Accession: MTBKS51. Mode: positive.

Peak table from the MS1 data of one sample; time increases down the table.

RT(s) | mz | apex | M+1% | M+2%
921 | 408.355 | 6.3e1 | - | -
921 | 591.544 | 6.2e1 | - | -
921 | 435.355 | 5.8e1 | - | -
921 | 684.592 | 5.4e1 | - | -
921 | 437.365 | 5.4e1 | - | -
921 | 662.623 | 5.3e1 | - | -
921 | 339.272 | 4.9e1 | - | -
921 | 526.419 | 1.1e2 | - | -
921 | 584.472 | 1.1e2 | - | -
921 | 568.552 | 8.5e1 | - | -
921 | 527.410 | 6.5e1 | - | -
921 | 286.902 | 5.7e1 | - | -
921 | 453.768 | 5.6e1 | - | -
921 | 435.348 | 5.4e1 | - | -
921 | 372.092 | 5.1e1 | - | -
922 | 544.470 | 1.1e2 | - | -
922 | 545.470 | 6.5e1 | - | -
922 | 467.427 | 6.4e1 | - | -
922 | 595.567 | 5.8e1 | - | -
922 | 517.439 | 5.3e1 | - | -
922 | 513.513 | 4.5e1 | - | -
922 | 426.393 | 3.9e1 | - | -
922 | 422.354 | 7.7e1 | - | -
922 | 660.611 | 6.5e1 | - | -
922 | 698.603 | 4.7e1 | - | -
923 | 438.377 | 1.1e2 | - | -
923 | 658.482 | 9.2e1 | - | -
923 | 401.276 | 7.5e1 | - | -
923 | 491.422 | 6.2e1 | - | -
923 | 644.580 | 5.8e1 | - | -
923 | 475.389 | 4.8e1 | - | -
923 | 448.374 | 4.7e1 | - | -
923 | 273.162 | 4.2e1 | - | -
923 | 540.433 | 8.8e1 | - | -
923 | 621.588 | 7.9e1 | - | -
923 | 612.530 | 7.5e1 | - | -
923 | 598.484 | 7.5e1 | - | -
923 | 479.423 | 7.2e1 | - | -
923 | 650.624 | 7.0e1 | - | -
923 | 648.613 | 6.8e1 | - | -
923 | 483.459 | 6.7e1 | - | -
923 | 635.602 | 6.4e1 | - | -
923 | 517.430 | 6.2e1 | - | -
923 | 391.286 | 5.9e1 | - | -
923 | 146.980 | 5.8e1 | - | -
923 | 513.496 | 5.7e1 | - | -
923 | 834.534 | 4.9e1 | - | -
924 | 561.505 | 8.8e1 | - | -
924 | 557.450 | 7.7e1 | - | -
924 | 632.578 | 7.6e1 | - | -
924 | 674.626 | 5.0e1 | - | -
924 | 425.357 | 4.9e1 | - | -
924 | 672.496 | 4.8e1 | - | -
924 | 423.342 | 7.5e1 | - | -
924 | 453.406 | 6.1e1 | - | -
924 | 463.379 | 5.9e1 | - | -
924 | 658.607 | 5.3e1 | 61 | -
924 | 428.408 | 4.3e1 | - | -
925 | 658.495 | 1.0e2 | - | -
925 | 467.418 | 7.4e1 | - | -
925 | 533.349 | 4.2e1 | - | -
925 | 521.463 | 1.1e2 | - | -
925 | 618.569 | 9.6e1 | 60 | -
925 | 616.553 | 9.4e1 | - | -
925 | 437.359 | 6.4e1 | - | -
925 | 541.528 | 5.7e1 | - | -
925 | 409.352 | 4.4e1 | - | -
925 | 455.427 | 4.3e1 | - | -
925 | 675.629 | 3.9e1 | - | -
926 | 483.451 | 9.7e1 | - | -
926 | 634.597 | 9.3e1 | - | -
926 | 608.587 | 9.3e1 | - | -
926 | 571.453 | 9.2e1 | - | -
926 | 493.433 | 9.0e1 | - | -
926 | 366.311 | 7.3e1 | - | -
926 | 601.516 | 6.7e1 | - | -
926 | 515.411 | 6.4e1 | - | -
926 | 500.400 | 5.2e1 | - | -
926 | 609.583 | 5.1e1 | - | -
926 | 499.491 | 5.1e1 | - | -
926 | 619.416 | 4.5e1 | - | -
926 | 747.539 | 3.9e1 | - | -
926 | 644.488 | 3.9e1 | - | -
926 | 528.529 | 3.9e1 | - | -
926 | 578.542 | 1.4e2 | - | -
926 | 495.456 | 1.0e2 | - | -
926 | 596.589 | 8.3e1 | - | -
926 | 421.333 | 6.7e1 | - | -
926 | 491.416 | 6.0e1 | - | -
926 | 317.277 | 5.8e1 | - | -
926 | 541.433 | 5.4e1 | - | -
926 | 647.601 | 5.1e1 | - | -
926 | 672.610 | 4.9e1 | - | -
926 | 158.969 | 4.5e1 | - | -
926 | 114.014 | 4.3e1 | - | -
926 | 569.446 | 3.9e1 | - | -
927 | 539.519 | 9.8e1 | - | -
927 | 424.357 | 9.7e1 | - | -
927 | 489.402 | 5.8e1 | - | -
927 | 485.475 | 5.4e1 | - | -
